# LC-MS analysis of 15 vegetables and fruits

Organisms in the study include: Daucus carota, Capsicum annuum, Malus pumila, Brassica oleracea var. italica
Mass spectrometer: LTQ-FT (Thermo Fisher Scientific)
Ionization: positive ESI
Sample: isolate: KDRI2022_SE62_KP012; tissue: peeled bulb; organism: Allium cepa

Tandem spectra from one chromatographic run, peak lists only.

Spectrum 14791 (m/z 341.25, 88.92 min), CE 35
325.19 / 100.0; 307.16 / 7.8; 282.97 / 3.1; 136.98 / 3.1; 108.99 / 2.5; 165.10 / 2.2

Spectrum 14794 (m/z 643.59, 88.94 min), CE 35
335.49 / 100.0; 251.17 / 58.8; 567.66 / 38.7; 594.26 / 38.5; 371.15 / 38.2; 600.44 / 34.9; 608.21 / 34.7; 626.47 / 33.3; 596.87 / 33.1; 625.01 / 30.8; 582.44 / 30.4; 413.24 / 29.9; 333.52 / 29.7; 457.13 / 29.6; 263.04 / 28.9; 558.24 / 28.5; 381.12 / 28.4; 334.14 / 26.8

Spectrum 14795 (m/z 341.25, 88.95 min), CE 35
325.20 / 100.0; 307.28 / 9.0; 247.16 / 4.6; 109.02 / 3.5; 249.19 / 3.0; 301.28 / 2.9; 326.33 / 2.4; 283.19 / 2.2; 284.88 / 2.2

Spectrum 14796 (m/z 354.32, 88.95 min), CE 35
313.23 / 100.0; 331.08 / 31.1; 336.26 / 19.2; 295.22 / 9.6; 330.42 / 4.2; 280.13 / 2.3; 354.25 / 2.2; 308.22 / 2.1; 110.95 / 2.0

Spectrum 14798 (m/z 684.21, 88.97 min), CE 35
429.08 / 100.0; 340.97 / 44.0; 355.18 / 12.8; 665.82 / 7.4; 250.92 / 5.9; 280.98 / 4.2; 624.67 / 3.9; 609.34 / 3.4; 562.82 / 2.4; 266.90 / 2.4; 324.62 / 2.2; 358.99 / 2.1; 357.30 / 2.1; 328.69 / 2.0; 307.73 / 2.0; 625.55 / 2.0

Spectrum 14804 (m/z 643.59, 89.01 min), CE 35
335.36 / 100.0; 625.22 / 71.9; 296.06 / 30.2; 370.56 / 25.7; 602.13 / 25.4; 576.41 / 24.8; 611.08 / 21.9; 626.12 / 19.7; 606.90 / 18.1; 333.89 / 17.6; 481.82 / 16.5; 495.04 / 16.1; 389.39 / 15.5; 336.57 / 14.8; 408.09 / 14.8; 308.21 / 14.7; 587.19 / 13.5; 618.99 / 12.9

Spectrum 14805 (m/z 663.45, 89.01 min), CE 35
607.27 / 100.0; 551.21 / 42.5; 495.19 / 3.9; 645.33 / 3.4

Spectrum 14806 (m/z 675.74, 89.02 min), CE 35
643.19 / 100.0; 657.42 / 98.5; 503.02 / 95.8; 434.58 / 67.3; 639.61 / 56.5; 586.96 / 52.9; 511.31 / 50.3; 485.35 / 44.8; 573.29 / 43.8; 457.31 / 40.1; 410.87 / 38.7; 527.22 / 37.1; 445.60 / 35.9; 297.02 / 32.8; 460.50 / 32.5; 577.38 / 30.9; 495.14 / 30.2; 379.38 / 30.1

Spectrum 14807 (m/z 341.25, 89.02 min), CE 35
325.31 / 100.0; 324.55 / 8.5; 307.17 / 7.1; 175.05 / 3.5; 171.06 / 3.1; 301.24 / 2.7; 122.91 / 2.2; 314.97 / 2.1

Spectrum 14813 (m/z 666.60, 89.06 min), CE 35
648.21 / 100.0; 610.32 / 68.9; 474.23 / 65.1; 479.67 / 56.0; 552.34 / 52.2; 621.01 / 50.9; 475.22 / 39.9; 598.84 / 39.6; 649.24 / 34.4; 609.50 / 32.0; 579.29 / 29.0; 309.41 / 25.0; 429.26 / 21.9; 556.22 / 21.7; 575.57 / 20.9; 247.03 / 20.6; 494.47 / 19.0; 610.98 / 18.1

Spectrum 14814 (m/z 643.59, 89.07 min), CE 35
626.54 / 100.0; 624.91 / 75.4; 625.56 / 73.5; 545.43 / 67.8; 335.40 / 64.0; 602.50 / 63.5; 599.56 / 60.1; 336.44 / 54.6; 555.51 / 53.4; 598.16 / 45.7; 607.37 / 44.7; 643.66 / 43.9; 357.36 / 41.8; 439.18 / 39.6; 321.29 / 36.8; 356.11 / 34.7; 272.35 / 32.5; 513.34 / 27.5

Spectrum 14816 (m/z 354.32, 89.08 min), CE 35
313.16 / 100.0; 331.02 / 38.1; 336.23 / 18.9; 295.21 / 6.8; 267.01 / 2.9; 294.59 / 2.5; 337.29 / 2.1

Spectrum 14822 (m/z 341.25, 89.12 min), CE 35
323.20 / 100.0; 135.01 / 3.8; 305.31 / 3.6; 299.19 / 2.6; 247.27 / 2.5; 186.99 / 2.4; 156.99 / 2.2; 121.03 / 2.1

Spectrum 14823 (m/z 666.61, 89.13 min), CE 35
648.43 / 100.0; 553.12 / 69.7; 461.45 / 43.7; 628.16 / 40.3; 649.40 / 38.8; 660.76 / 37.5; 647.68 / 35.5; 337.26 / 32.7; 599.58 / 28.5; 381.56 / 25.6; 630.84 / 21.0; 431.97 / 19.8; 228.18 / 19.6; 624.56 / 18.2; 345.41 / 17.8; 639.42 / 16.3; 431.31 / 14.8; 635.21 / 13.5

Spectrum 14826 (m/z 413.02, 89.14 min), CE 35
300.87 / 100.0; 395.19 / 74.7; 394.38 / 45.1; 144.95 / 21.2; 195.00 / 19.3; 251.04 / 14.5; 130.90 / 13.0; 353.34 / 11.6; 367.21 / 11.5; 226.84 / 10.4; 218.80 / 10.2; 339.26 / 9.2; 178.76 / 9.1; 381.13 / 9.0; 376.23 / 9.0; 186.99 / 8.7; 362.69 / 7.9; 370.37 / 7.8

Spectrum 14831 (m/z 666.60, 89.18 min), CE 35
610.47 / 100.0; 649.48 / 90.0; 648.63 / 71.3; 620.52 / 60.2; 532.28 / 44.2; 652.21 / 44.2; 599.45 / 39.1; 579.29 / 38.7; 630.47 / 35.3; 666.57 / 35.3; 638.73 / 33.3; 386.94 / 32.0; 566.59 / 31.3; 592.96 / 30.5; 581.31 / 30.3; 552.95 / 29.1; 299.16 / 28.5; 309.31 / 27.5

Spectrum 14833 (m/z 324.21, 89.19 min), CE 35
268.13 / 100.0; 212.15 / 3.7; 306.25 / 2.3

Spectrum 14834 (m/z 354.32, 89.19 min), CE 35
313.18 / 100.0; 331.04 / 32.9; 336.27 / 15.1; 295.23 / 8.1; 337.34 / 3.0; 110.90 / 2.6; 128.99 / 2.3; 267.05 / 2.2

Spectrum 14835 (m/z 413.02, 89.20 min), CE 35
300.93 / 100.0; 395.19 / 49.4; 194.92 / 46.8; 250.98 / 29.8; 144.91 / 20.1; 394.25 / 19.4; 381.12 / 15.2; 146.95 / 11.1; 300.31 / 10.8; 331.51 / 10.5; 269.15 / 9.7; 235.04 / 9.6; 367.25 / 9.6; 325.47 / 9.2; 233.10 / 9.1; 176.93 / 8.7; 208.92 / 8.5; 355.01 / 8.4

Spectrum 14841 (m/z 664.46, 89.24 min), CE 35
608.28 / 100.0; 647.29 / 67.5; 552.29 / 54.1; 607.42 / 34.6; 551.19 / 22.0; 646.26 / 5.4; 277.22 / 4.8; 535.19 / 4.3; 496.57 / 3.7; 540.94 / 3.4; 603.33 / 3.3; 610.71 / 2.8; 559.14 / 2.7; 309.24 / 2.2; 321.06 / 2.2; 582.60 / 2.1

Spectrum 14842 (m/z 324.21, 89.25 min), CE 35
268.07 / 100.0; 212.03 / 3.1; 306.13 / 2.1

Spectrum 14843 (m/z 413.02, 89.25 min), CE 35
300.90 / 100.0; 395.24 / 45.4; 194.88 / 34.0; 394.31 / 25.5; 144.95 / 24.3; 250.99 / 8.7; 226.99 / 8.6; 146.73 / 8.6; 381.20 / 7.4; 219.08 / 6.6; 377.36 / 6.4; 234.95 / 5.6; 266.97 / 5.1; 283.19 / 4.7; 152.14 / 4.7; 325.18 / 4.5; 369.01 / 4.0; 371.56 / 4.0

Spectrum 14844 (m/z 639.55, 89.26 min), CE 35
621.36 / 100.0; 389.27 / 51.5; 611.39 / 51.4; 371.22 / 37.9; 407.01 / 35.8; 593.48 / 13.4; 404.94 / 13.4; 579.58 / 12.6; 549.69 / 12.0; 363.32 / 11.8; 551.36 / 11.4; 467.52 / 11.1; 594.14 / 10.0; 574.84 / 9.8; 261.37 / 9.2; 572.00 / 9.0; 448.98 / 8.7; 495.49 / 8.0

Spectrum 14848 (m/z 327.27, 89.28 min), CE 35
310.24 / 100.0; 297.12 / 8.4; 282.12 / 5.8; 228.22 / 4.7; 292.24 / 4.4; 250.24 / 4.2; 249.50 / 3.8; 96.99 / 3.6; 214.08 / 3.0; 213.02 / 2.4; 183.08 / 2.3; 128.99 / 2.2; 300.20 / 2.1; 279.07 / 2.1; 156.12 / 2.1

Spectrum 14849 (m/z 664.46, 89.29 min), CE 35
608.37 / 100.0; 647.10 / 64.9; 552.35 / 43.7; 607.29 / 23.6; 551.24 / 17.7; 496.26 / 4.9; 276.96 / 3.2; 559.29 / 2.6; 265.09 / 2.4; 603.43 / 2.2; 235.13 / 2.2

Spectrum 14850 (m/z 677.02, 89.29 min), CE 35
658.10 / 100.0; 659.51 / 92.9; 396.61 / 86.2; 641.06 / 73.6; 333.29 / 61.9; 633.86 / 61.0; 407.15 / 59.8; 500.18 / 58.6; 254.15 / 56.5; 547.12 / 55.6; 593.00 / 50.2; 603.28 / 48.0; 215.12 / 46.8; 573.26 / 45.0; 217.35 / 43.0; 385.35 / 42.8; 579.17 / 39.6; 609.49 / 39.0

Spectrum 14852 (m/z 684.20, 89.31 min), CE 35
429.08 / 100.0; 341.06 / 41.6; 355.00 / 16.7; 665.19 / 8.4; 221.20 / 7.8; 325.02 / 7.5; 358.68 / 3.9; 449.18 / 3.6; 625.52 / 3.6; 509.28 / 3.4; 267.05 / 3.1; 622.38 / 2.8; 207.01 / 2.7; 620.17 / 2.4; 401.25 / 2.4; 432.25 / 2.2; 617.53 / 2.0

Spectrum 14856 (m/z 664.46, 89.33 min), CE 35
608.49 / 100.0; 607.74 / 95.7; 647.34 / 92.8; 552.31 / 79.4; 551.57 / 18.0; 646.48 / 17.5; 277.18 / 9.0; 496.28 / 8.6; 495.29 / 7.6; 471.31 / 4.6; 606.45 / 4.1; 279.13 / 3.5; 628.15 / 3.1; 231.16 / 2.8; 235.15 / 2.4; 515.12 / 2.2; 598.00 / 2.2; 352.99 / 2.0

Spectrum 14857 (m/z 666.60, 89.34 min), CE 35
649.13 / 100.0; 650.04 / 54.2; 631.01 / 43.4; 593.43 / 41.4; 417.20 / 31.5; 391.39 / 29.4; 651.23 / 28.7; 620.97 / 27.9; 633.44 / 27.6; 432.48 / 27.1; 595.66 / 27.0; 411.25 / 25.0; 479.54 / 24.7; 533.27 / 23.5; 610.87 / 22.7; 451.11 / 22.2; 565.27 / 22.2; 639.96 / 21.6

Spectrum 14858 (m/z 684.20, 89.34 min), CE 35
429.07 / 100.0; 340.94 / 68.7; 355.12 / 16.7; 325.00 / 9.0; 666.36 / 6.2; 623.37 / 5.5; 638.02 / 5.3; 220.98 / 4.8; 444.88 / 4.8; 266.91 / 3.7; 281.09 / 3.7; 650.96 / 3.7; 226.92 / 3.5; 430.34 / 3.3; 603.39 / 3.3; 667.35 / 3.1; 599.30 / 3.0; 625.60 / 2.9

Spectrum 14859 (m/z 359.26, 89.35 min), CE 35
341.16 / 100.0; 251.24 / 23.1; 265.26 / 21.7; 342.19 / 8.2; 323.22 / 7.3; 349.93 / 5.3; 284.98 / 3.8; 311.07 / 3.5; 317.09 / 2.5; 187.08 / 2.4; 312.95 / 2.4; 197.02 / 2.1; 301.01 / 2.0; 317.75 / 2.0

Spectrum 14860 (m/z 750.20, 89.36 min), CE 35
705.15 / 100.0; 488.85 / 98.3; 709.31 / 93.4; 470.50 / 86.2; 707.78 / 78.7; 712.83 / 59.8; 419.02 / 51.4; 566.26 / 50.2; 617.22 / 42.1; 731.84 / 41.1; 465.37 / 38.5; 519.75 / 38.4; 329.32 / 38.0; 694.41 / 37.8; 254.28 / 36.5; 563.39 / 33.4; 279.34 / 33.3; 325.49 / 32.8

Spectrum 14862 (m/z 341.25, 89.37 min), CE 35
325.17 / 100.0; 307.31 / 5.2; 122.97 / 2.7; 247.32 / 2.4; 108.99 / 2.2; 174.97 / 2.1

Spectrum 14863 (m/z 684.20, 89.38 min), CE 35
429.04 / 100.0; 341.05 / 52.6; 355.04 / 19.3; 665.49 / 12.0; 358.42 / 8.9; 221.09 / 7.9; 266.98 / 7.1; 325.10 / 6.1; 286.91 / 4.8; 207.07 / 3.7; 553.25 / 2.9; 251.03 / 2.5; 367.19 / 2.3; 580.53 / 2.3; 584.63 / 2.2; 327.02 / 2.2; 433.19 / 2.1; 205.03 / 2.1

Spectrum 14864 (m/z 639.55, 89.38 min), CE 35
389.28 / 100.0; 621.56 / 95.9; 611.62 / 24.0; 405.18 / 21.9; 622.44 / 21.2; 463.35 / 18.1; 535.28 / 18.0; 387.18 / 17.2; 509.18 / 16.4; 630.83 / 15.3; 192.08 / 12.1; 589.71 / 11.4; 407.23 / 10.9; 593.09 / 10.6; 279.31 / 10.3; 189.10 / 10.1; 557.02 / 8.8; 613.96 / 8.8

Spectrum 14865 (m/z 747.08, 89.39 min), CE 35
728.32 / 100.0; 729.30 / 43.8; 710.48 / 22.1; 634.72 / 21.0; 701.36 / 19.7; 488.92 / 19.2; 693.29 / 18.4; 700.71 / 16.7; 703.48 / 14.5; 661.31 / 12.9; 542.18 / 12.2; 349.36 / 11.8; 610.95 / 11.2; 362.87 / 9.9; 715.27 / 8.6; 343.36 / 8.6; 307.12 / 8.3; 631.80 / 7.2

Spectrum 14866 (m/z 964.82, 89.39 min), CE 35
936.12 / 100.0; 472.26 / 82.0; 930.55 / 56.7; 847.16 / 49.3; 523.18 / 44.0; 809.91 / 38.5; 932.53 / 37.9; 902.56 / 24.7; 806.49 / 21.0; 900.42 / 19.5

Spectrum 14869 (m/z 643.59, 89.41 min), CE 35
335.42 / 100.0; 625.26 / 90.2; 337.39 / 28.7; 508.96 / 26.5; 505.26 / 20.8; 312.89 / 20.0; 607.70 / 18.9; 465.01 / 18.2; 510.46 / 18.2; 251.00 / 17.8; 620.47 / 17.4; 495.62 / 17.1; 626.55 / 17.1; 267.18 / 16.8; 307.08 / 16.7; 583.26 / 16.6; 305.25 / 16.4; 279.14 / 16.3

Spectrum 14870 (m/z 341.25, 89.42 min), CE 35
325.27 / 100.0; 307.25 / 4.8; 109.00 / 3.1; 122.92 / 2.8; 301.26 / 2.7; 175.11 / 2.5; 279.26 / 2.2; 249.06 / 2.1; 273.15 / 2.1

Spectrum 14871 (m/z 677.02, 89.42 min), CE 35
658.19 / 100.0; 653.83 / 67.3; 455.22 / 46.1; 630.62 / 41.5; 632.64 / 40.9; 625.27 / 34.0; 223.22 / 32.3; 605.45 / 31.5; 505.37 / 30.8; 547.18 / 30.2; 270.44 / 30.1; 395.22 / 30.1; 652.71 / 28.5; 608.84 / 27.9; 599.38 / 27.8; 603.23 / 27.8; 317.25 / 27.7; 623.10 / 27.3

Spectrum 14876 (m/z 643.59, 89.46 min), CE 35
625.23 / 100.0; 335.35 / 44.8; 336.43 / 41.0; 392.45 / 20.8; 569.28 / 20.7; 611.84 / 18.7; 333.32 / 17.1; 523.24 / 16.9; 607.07 / 16.4; 503.22 / 15.7; 512.80 / 14.8; 585.41 / 14.3; 513.87 / 14.0; 564.78 / 14.0; 295.36 / 13.9; 565.40 / 13.9; 593.77 / 12.7; 576.39 / 12.6

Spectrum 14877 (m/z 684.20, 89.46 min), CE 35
428.97 / 100.0; 341.09 / 48.2; 355.06 / 28.1; 665.58 / 11.3; 358.74 / 5.4; 324.86 / 4.3; 598.92 / 3.6; 267.04 / 3.6; 643.19 / 3.3; 281.10 / 2.8; 638.10 / 2.3; 444.90 / 2.1; 482.80 / 2.0

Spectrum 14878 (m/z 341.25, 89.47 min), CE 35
325.18 / 100.0; 307.23 / 7.2; 301.09 / 3.8; 123.00 / 3.7; 283.14 / 2.6

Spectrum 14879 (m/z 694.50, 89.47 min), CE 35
663.39 / 100.0; 607.38 / 5.6; 676.09 / 3.4

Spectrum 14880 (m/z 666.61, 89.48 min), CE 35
648.95 / 100.0; 650.60 / 88.9; 649.56 / 82.1; 429.07 / 60.5; 297.24 / 49.0; 433.16 / 47.2; 519.48 / 47.2; 481.43 / 41.9; 288.29 / 41.1; 644.07 / 39.1; 628.00 / 38.9; 607.50 / 36.9; 622.86 / 36.3; 599.18 / 35.5; 493.19 / 35.3; 502.37 / 33.3; 563.57 / 33.3; 603.24 / 33.3

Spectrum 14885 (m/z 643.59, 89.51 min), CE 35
335.43 / 100.0; 625.21 / 61.7; 544.01 / 28.1; 461.17 / 20.1; 356.40 / 19.7; 527.13 / 17.2; 608.01 / 15.6; 541.04 / 14.0; 585.63 / 13.5; 598.30 / 13.5; 295.06 / 13.0; 402.40 / 12.5; 613.41 / 11.4; 400.38 / 11.1; 355.02 / 10.8; 333.40 / 10.7; 557.11 / 10.3; 211.04 / 10.3

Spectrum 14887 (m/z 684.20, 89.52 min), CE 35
429.04 / 100.0; 341.00 / 52.7; 355.07 / 15.1; 665.50 / 7.2; 324.98 / 6.9; 358.22 / 6.0; 280.89 / 5.9; 625.33 / 4.7; 593.29 / 4.6; 251.05 / 4.0; 666.26 / 3.6; 652.16 / 3.0; 648.82 / 2.9; 445.13 / 2.8; 637.77 / 2.7; 225.03 / 2.6; 568.18 / 2.4; 609.78 / 2.1

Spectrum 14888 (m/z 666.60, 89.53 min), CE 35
649.42 / 100.0; 400.98 / 27.9; 631.09 / 26.8; 621.05 / 21.6; 371.78 / 17.3; 593.50 / 15.2; 604.53 / 14.4; 606.67 / 13.8; 281.29 / 13.6; 473.34 / 13.3; 609.46 / 11.9; 565.49 / 10.4; 464.96 / 9.8; 249.34 / 9.3; 381.44 / 9.2; 444.72 / 9.2; 349.58 / 8.8; 563.50 / 8.7

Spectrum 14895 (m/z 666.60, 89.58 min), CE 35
648.28 / 100.0; 649.25 / 39.1; 610.44 / 38.5; 619.86 / 29.2; 592.12 / 22.9; 644.76 / 17.6; 622.15 / 13.4; 565.62 / 13.4; 551.26 / 12.6; 359.15 / 12.1; 435.04 / 12.1; 312.78 / 11.9; 400.65 / 11.7; 608.24 / 11.5; 612.71 / 11.5; 594.02 / 10.6; 386.06 / 10.5; 593.35 / 10.5

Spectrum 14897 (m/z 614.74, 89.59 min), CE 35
596.13 / 100.0; 307.37 / 70.3; 596.95 / 53.0; 551.15 / 49.7; 421.10 / 39.1; 309.35 / 37.0; 560.61 / 36.2; 444.33 / 35.7; 325.19 / 34.6; 540.91 / 34.1; 564.82 / 33.1; 578.36 / 32.3; 573.14 / 30.9; 493.11 / 29.9; 181.47 / 29.5; 559.13 / 28.7; 491.43 / 27.2; 311.94 / 26.0

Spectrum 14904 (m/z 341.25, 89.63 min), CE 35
323.19 / 100.0; 305.19 / 5.3; 186.99 / 3.4; 247.29 / 3.4; 172.92 / 2.9; 120.91 / 2.2

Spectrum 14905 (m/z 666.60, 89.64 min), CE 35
610.31 / 100.0; 609.36 / 90.6; 648.29 / 88.0; 553.92 / 63.3; 562.52 / 43.4; 638.78 / 40.2; 333.28 / 39.5; 591.30 / 29.2; 631.02 / 28.7; 441.40 / 28.2; 554.62 / 27.5; 534.09 / 27.1; 577.12 / 26.6; 504.27 / 22.8; 383.38 / 21.7; 649.27 / 21.5; 566.44 / 19.6; 561.07 / 16.7

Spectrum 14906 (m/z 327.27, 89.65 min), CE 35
310.25 / 100.0; 250.13 / 6.0; 292.29 / 5.9; 282.11 / 5.8; 228.05 / 5.5; 213.95 / 5.2; 213.06 / 2.9; 249.35 / 2.5; 297.05 / 2.5; 129.98 / 2.4; 143.05 / 2.3; 300.14 / 2.2; 128.87 / 2.0

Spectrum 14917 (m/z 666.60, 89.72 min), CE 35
648.23 / 100.0; 610.16 / 89.3; 554.01 / 77.6; 620.14 / 43.8; 605.37 / 38.0; 540.10 / 36.8; 545.20 / 36.0; 465.41 / 35.2; 362.07 / 32.2; 543.55 / 30.2; 603.46 / 30.2; 519.22 / 29.6; 613.11 / 29.2; 588.63 / 27.7; 548.41 / 26.4; 430.29 / 26.4; 542.44 / 25.2; 346.57 / 24.5

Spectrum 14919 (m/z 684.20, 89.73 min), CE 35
429.05 / 100.0; 341.06 / 56.3; 355.16 / 19.8; 325.11 / 6.5; 358.82 / 5.9; 251.14 / 5.8; 266.96 / 5.2; 281.00 / 4.8; 665.60 / 4.8; 221.14 / 2.8; 666.52 / 2.5; 639.12 / 2.2

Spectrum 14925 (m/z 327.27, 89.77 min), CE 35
310.16 / 100.0; 282.23 / 8.5; 250.00 / 8.4; 297.01 / 7.1; 292.18 / 7.0; 228.05 / 5.5; 214.22 / 5.3; 128.98 / 3.5; 300.28 / 3.0; 226.21 / 2.4; 213.17 / 2.3; 170.09 / 2.2; 111.07 / 2.1; 310.98 / 2.1; 143.94 / 2.0

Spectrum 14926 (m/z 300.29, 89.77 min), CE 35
282.21 / 100.0; 283.20 / 2.1

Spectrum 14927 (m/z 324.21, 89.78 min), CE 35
268.12 / 100.0; 212.01 / 3.0; 306.12 / 2.7

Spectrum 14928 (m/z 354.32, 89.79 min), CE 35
313.23 / 100.0; 331.18 / 33.1; 336.23 / 17.7; 330.57 / 8.5; 294.81 / 4.9; 308.21 / 2.6; 354.24 / 2.5; 295.44 / 2.5; 337.13 / 2.0

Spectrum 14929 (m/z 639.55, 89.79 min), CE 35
621.28 / 100.0; 389.28 / 46.4; 611.28 / 22.7; 406.82 / 21.9; 551.17 / 18.3; 368.94 / 15.0; 533.99 / 11.6; 509.37 / 11.6; 580.59 / 10.0; 364.99 / 7.9; 295.09 / 7.0; 605.18 / 6.5; 337.27 / 5.8; 342.37 / 5.8; 430.04 / 5.8; 371.48 / 5.4; 491.15 / 5.1; 515.30 / 5.0
